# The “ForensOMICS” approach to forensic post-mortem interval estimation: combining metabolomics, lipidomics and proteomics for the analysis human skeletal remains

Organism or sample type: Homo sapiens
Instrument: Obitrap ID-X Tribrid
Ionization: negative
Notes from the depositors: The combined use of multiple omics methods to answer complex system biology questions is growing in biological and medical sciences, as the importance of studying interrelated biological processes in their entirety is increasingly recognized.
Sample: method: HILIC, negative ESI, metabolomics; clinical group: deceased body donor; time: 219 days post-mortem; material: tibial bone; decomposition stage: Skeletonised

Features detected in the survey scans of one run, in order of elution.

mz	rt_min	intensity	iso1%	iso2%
643.440	5.91	1.5e5	46	15
570.471	5.91	1.1e5	46	-
470.315	5.91	3.4e4	-	-
1045.690	5.91	3.0e4	-	-
560.442	5.92	8.2e4	34	26
639.529	5.92	3.5e4	-	-
684.449	5.92	2.9e4	-	-
587.462	5.93	4.3e4	30	-
632.508	5.93	2.7e4	-	-
769.545	5.95	1.3e5	50	-
580.492	5.95	3.4e4	-	-
759.543	5.96	3.0e4	-	-
822.594	5.97	4.6e4	46	-
1172.767	5.99	1.6e5	92	61
919.580	5.99	1.3e5	72	44
1136.789	5.99	1.1e5	61	-
1182.795	5.99	8.3e4	65	27
758.539	5.99	7.1e4	-	-
873.591	5.99	5.5e4	59	-
847.566	5.99	4.4e4	49	-
742.461	5.99	3.9e4	-	-
894.567	5.99	3.8e4	46	-
844.614	5.99	3.2e4	-	-
934.661	6.00	9.6e4	49	18
455.248	6.00	9.3e4	-	-
1110.774	6.00	8.5e4	76	27
583.434	6.00	5.8e4	41	-
837.534	6.00	5.8e4	42	45
771.553	6.00	3.5e4	-	-
421.278	6.00	3.3e4	-	-
806.497	6.00	3.2e4	66	-
1146.751	6.01	1.5e5	60	50
823.531	6.01	1.1e5	-	-
721.500	6.01	7.4e4	56	-
779.587	6.01	6.9e4	53	-
646.514	6.01	6.4e4	56	-
665.545	6.01	6.2e4	57	-
1156.780	6.01	5.7e4	94	39
671.463	6.01	5.5e4	46	-
697.409	6.01	4.7e4	50	-
